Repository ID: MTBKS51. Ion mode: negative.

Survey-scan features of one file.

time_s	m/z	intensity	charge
713	129.865	5.1e0	-
714	115.919	5.3e1	-
714	339.199	5.1e0	-
714	162.838	4.7e1	-
714	168.834	4.2e1	-
714	162.980	9.4e0	-
715	174.827	3.1e1	-
716	208.821	9.1e0	-
716	146.937	8.1e0	-
716	134.990	7.1e0	-
717	168.836	5.8e1	-
717	101.927	8.1e0	-
717	324.758	7.6e0	-
717	128.874	4.9e0	-
718	137.006	3.2e1	-
718	100.933	1.8e1	-
718	102.949	1.4e1	-
718	161.861	1.1e1	-
718	125.925	7.1e0	-
718	118.926	6.3e0	-
719	162.978	1.1e1	-
720	125.873	2.7e1	-
720	118.990	8.7e0	-
720	157.861	6.1e0	-
721	316.726	1.3e1	-
723	117.926	2.7e1	-
723	101.929	6.9e0	-
724	134.987	8.5e0	-
725	162.837	5.2e1	-
725	160.840	5.1e1	-
725	312.732	4.2e0	-
726	138.866	1.3e1	-
726	143.859	9.1e0	-
726	174.828	3.3e1	-
727	100.930	2.6e1	-
727	199.803	5.3e1	-
727	102.941	1.5e1	-
727	112.988	6.1e0	-
727	184.865	5.1e0	-
728	140.869	8.2e0	-
728	318.725	9.8e0	-
728	178.977	7.1e0	-
729	136.867	1.5e1	-
729	180.859	1.3e1	-
730	265.152	1.4e1	-
730	153.867	8.1e0	-
730	112.984	8.1e0	-
731	263.167	5.1e0	-
731	114.937	1.3e1	-
732	100.926	2.4e1	-
732	143.869	6.1e0	-
732	101.935	5.1e0	-
732	270.854	5.1e0	-
733	137.006	3.2e1	-
733	102.946	1.2e1	-
733	208.822	9.1e0	-
733	103.919	5.1e0	-
734	465.331	5.1e0	-
734	138.874	1.4e1	-
734	177.843	8.1e0	-
735	125.869	2.4e1	-
735	158.848	5.1e0	-
735	195.809	5.7e1	-
735	100.931	2.2e1	-
735	405.264	1.6e1	-
735	311.162	1.6e1	-
735	182.849	5.1e0	-
736	162.979	1.4e1	-
737	174.825	3.5e1	-
737	138.869	1.6e1	-
737	314.727	9.1e0	-
738	316.724	1.6e1	-
738	183.016	9.5e0	-
738	143.865	8.1e0	-
740	326.749	1.0e1	-
740	140.870	1.0e1	-
741	485.273	3.5e1	-
741	183.013	1.0e1	-
741	134.893	3.3e1	-
742	135.892	8.1e0	-
742	128.932	6.1e0	-
742	297.241	6.1e0	-
742	117.924	1.5e1	-
742	173.825	8.4e0	-
743	118.990	9.1e0	-
744	135.892	8.1e0	-
744	134.985	8.1e0	-
744	103.917	5.1e0	-
745	137.009	3.2e1	-
745	206.820	7.1e0	-
745	155.862	6.1e0	-
745	143.865	6.1e0	-
745	159.870	1.3e1	-
746	405.262	2.2e1	-
746	118.934	5.1e0	-
746	146.936	5.1e0	-
747	174.825	4.2e1	-
748	311.165	2.7e1	-
748	486.278	1.8e1	-
748	318.730	6.1e0	-
749	140.865	5.1e0	-
749	114.937	1.4e1	-
749	279.165	6.6e0	-
749	368.969	4.1e0	-
750	161.868	1.3e1	-
750	206.978	1.1e1	-
750	183.010	1.0e1	-
752	118.904	6.1e0	-
752	171.826	6.1e0	-
752	208.820	1.4e1	-
752	141.867	1.2e1	-
752	135.900	9.1e0	-
753	100.927	2.4e1	-
754	102.944	1.7e1	-
754	160.841	5.5e1	-
754	325.174	8.1e0	-
754	112.990	6.1e0	-
755	174.828	3.2e1	-
756	199.801	4.2e1	-
756	485.278	5.5e1	-
756	320.739	8.0e0	-
756	118.929	5.1e0	-
757	135.894	8.5e0	-
758	137.005	2.9e1	-
758	183.020	1.1e1	-
758	243.784	4.1e0	-
758	164.836	1.9e1	-
759	100.930	2.7e1	-
759	136.870	2.0e1	-
760	117.925	2.6e1	-
760	161.862	1.1e1	-
760	102.911	5.8e0	-
760	318.733	1.1e1	-
760	511.959	8.1e0	-
760	325.184	7.1e0	-
761	140.864	8.1e0	-
761	120.900	4.1e0	-
761	162.836	3.3e1	-
762	134.990	1.2e1	-
762	206.960	1.0e1	-
763	171.833	9.1e0	-
763	143.866	6.1e0	-
764	136.873	2.8e1	-
764	210.823	4.8e0	-
764	486.283	2.5e1	-
764	314.727	9.3e0	-
764	102.952	8.4e0	-
765	299.259	9.1e0	-
765	518.968	8.1e0	-
765	174.828	3.9e1	-
766	117.928	2.0e1	-
766	137.010	3.1e1	-
766	100.926	2.6e1	-
766	153.866	8.1e0	-
766	112.983	7.1e0	-
767	162.839	3.9e1	-
767	128.928	6.4e0	-
767	279.160	1.0e1	-
767	325.179	9.1e0	-
768	120.898	4.1e0	-
769	178.860	1.5e1	-
769	129.868	7.1e0	-
769	103.915	7.1e0	-
769	173.828	1.0e1	-
770	297.730	6.1e0	-
770	161.860	1.7e1	-
770	306.754	5.1e0	-
771	153.864	7.1e0	-
771	195.808	5.5e1	-
771	163.865	8.5e0	-
771	451.322	4.1e0	-
772	101.935	6.1e0	-
772	114.934	1.2e1	-
772	159.867	1.1e1	-
773	137.007	3.2e1	-
773	279.157	7.1e0	-
773	697.457	6.1e0	-
774	127.871	1.6e1	-
774	141.862	6.1e0	-
775	174.828	4.4e1	-
775	136.873	2.8e1	-
775	114.929	6.7e0	-
775	206.972	1.1e1	-
776	318.716	1.1e1	-
777	164.831	1.1e1	-
777	264.165	9.1e0	-
777	118.927	9.1e0	-
778	486.282	3.2e1	-
778	199.804	2.8e1	-
779	136.875	3.7e1	-
779	314.731	1.3e1	-
779	134.984	9.1e0	-
779	140.864	5.1e0	-
780	299.258	2.1e1	-
781	311.169	1.9e1	-
781	102.944	1.0e1	-
781	118.989	7.1e0	-
781	129.865	7.1e0	-
781	171.836	6.1e0	-
782	406.258	5.1e0	-
782	210.822	9.1e0	-
783	176.828	1.8e1	-
783	138.867	1.7e1	-
783	195.809	4.1e1	-
783	279.163	1.0e1	-
783	241.790	6.1e0	-
784	299.252	2.1e1	-
784	263.165	6.0e1	-
784	117.925	2.6e1	-
784	114.928	1.0e1	-
784	141.866	7.1e0	-
784	112.983	6.1e0	-
785	199.806	2.2e1	-
785	118.900	8.7e0	-
786	208.823	8.1e0	-
786	140.869	8.1e0	-
786	153.866	4.8e0	-
786	128.920	7.1e0	-
786	134.989	5.1e0	-
787	160.843	2.6e1	-
787	114.945	7.1e0	-
787	320.716	5.1e0	-
787	199.845	1.8e1	-
787	713.168	6.6e0	-
788	197.805	3.8e1	-
788	162.840	3.1e1	-
788	492.099	6.1e0	-
788	465.309	6.1e0	-
789	117.923	2.6e1	-
790	120.896	5.1e0	-
790	136.873	3.7e1	-
790	164.834	1.3e1	-
790	178.867	1.2e1	-
790	118.926	1.1e1	-
790	328.779	6.1e0	-
791	101.925	5.1e0	-
791	144.909	5.1e0	-
792	174.829	4.1e1	-
792	114.927	6.1e0	-
792	125.932	6.2e0	-
793	137.004	2.6e1	-
793	199.802	2.4e1	-
793	114.933	1.4e1	-
793	160.839	3.4e1	-
793	162.838	3.3e1	-
793	199.854	1.2e1	-
794	197.807	4.8e1	-
794	264.166	2.3e1	-
794	405.265	2.3e1	-
794	206.963	9.1e0	-
795	102.947	1.5e1	-
795	112.983	1.2e1	-
795	925.198	6.9e0	-
795	171.827	6.1e0	-
795	137.008	2.9e1	-
795	173.832	1.2e1	-
795	314.710	6.9e0	-
796	486.275	2.3e1	-
796	401.781	4.1e0	-
797	138.866	1.7e1	-
797	265.146	9.1e0	-
797	214.819	6.9e0	-
797	126.880	6.1e0	-
798	210.824	1.4e1	-
798	494.091	8.1e0	-
799	405.273	1.7e1	-
799	208.823	8.5e0	-
799	200.854	1.0e1	-
800	184.866	5.4e0	-
800	199.804	2.0e1	-
800	293.180	1.4e1	-
800	171.834	9.1e0	-
801	197.808	3.6e1	-
801	263.165	4.6e1	-
801	127.870	1.2e1	-
801	216.822	8.1e0	-
802	265.150	9.1e0	-
802	144.903	1.1e1	-
803	114.937	1.5e1	-
803	138.871	2.1e1	-
803	318.725	1.4e1	-
803	118.932	7.1e0	-
804	173.824	8.9e0	-
804	113.922	5.1e0	-
805	486.269	2.3e1	-
806	197.808	3.1e1	-
806	299.270	7.1e0	-
807	174.827	4.5e1	-
807	182.861	1.5e1	-
807	184.857	9.1e0	-
808	137.005	2.6e1	-
808	160.842	2.4e1	-
808	214.817	8.1e0	-
808	125.870	1.2e1	-
809	120.894	8.2e0	-
809	218.810	8.1e0	-
810	405.260	2.0e1	-
810	208.823	1.3e1	-
810	321.201	1.0e1	-
811	128.931	6.1e0	-
811	485.286	5.6e1	-
812	174.829	4.6e1	-
812	159.866	1.0e1	-
812	162.835	2.6e1	-
812	160.844	2.0e1	-
812	157.929	6.1e0	-
813	316.728	1.9e1	-
813	114.930	1.1e1	-
813	125.876	1.1e1	-
813	127.869	1.3e1	-
813	118.921	1.2e1	-
814	195.811	2.8e1	-
814	321.216	8.1e0	-
815	134.987	6.1e0	-
815	206.971	5.1e0	-
815	137.006	3.3e1	-
815	199.849	1.9e1	-
815	171.835	1.0e1	-
815	113.926	1.0e1	-
816	100.930	4.6e1	-
816	199.800	1.5e1	-
816	176.827	1.3e1	-
816	125.868	9.1e0	-
816	421.223	8.1e0	-
816	494.097	5.1e0	-
817	114.937	1.3e1	-
817	210.817	1.2e1	-
817	741.479	7.1e0	-
817	102.912	9.5e0	-
818	164.829	1.1e1	-
818	183.010	1.1e1	-
818	140.867	7.2e0	-
818	178.858	1.4e1	-
818	306.698	6.1e0	-
818	104.910	5.1e0	-
819	316.718	1.1e1	-
819	102.944	9.3e0	-
819	200.856	1.3e1	-
820	129.870	8.1e0	-
820	135.897	7.1e0	-
820	174.824	4.3e1	-
820	153.869	6.1e0	-
820	120.905	4.1e0	-
821	197.810	3.2e1	-
821	161.864	1.5e1	-
821	314.718	1.1e1	-
822	180.858	1.7e1	-
822	112.986	1.1e1	-
822	138.870	2.7e1	-
822	125.924	1.2e1	-
822	182.859	1.1e1	-
822	104.928	7.1e0	-
823	485.280	4.2e1	-
823	234.806	6.1e0	-
823	325.176	1.3e1	-
824	100.932	4.0e1	-
824	102.949	8.1e0	-
824	120.899	5.1e0	-
824	263.166	3.0e1	-
824	655.417	7.1e0	-
824	162.975	6.1e0	-
825	314.729	1.9e1	-
825	208.825	1.3e1	-
826	195.808	2.4e1	-
826	140.870	5.9e0	-
826	182.854	1.5e1	-
826	129.863	5.1e0	-
827	159.874	1.2e1	-
827	164.837	8.1e0	-
827	171.828	7.4e0	-
827	125.869	6.5e0	-
828	318.725	1.0e1	-
828	118.896	6.9e0	-
828	206.970	5.1e0	-
829	326.757	1.1e1	-
829	128.929	1.0e1	-
829	125.929	4.2e0	-
829	353.197	9.1e0	-
829	184.867	9.1e0	-
830	173.827	8.1e0	-
830	297.727	6.1e0	-
830	299.257	5.1e0	-
830	113.921	8.4e0	-
830	110.943	6.1e0	-
830	146.949	5.1e0	-
830	925.251	5.1e0	-
831	197.807	2.9e1	-
831	118.906	9.4e0	-
832	180.863	1.5e1	-
832	759.522	5.1e0	-
833	263.161	2.3e1	-
833	138.865	1.5e1	-
833	102.942	1.4e1	-
833	713.173	9.1e0	-
833	171.838	8.1e0	-
833	183.017	9.1e0	-
833	159.853	8.4e0	-
834	178.866	1.2e1	-
835	316.725	2.0e1	-
835	125.875	8.1e0	-
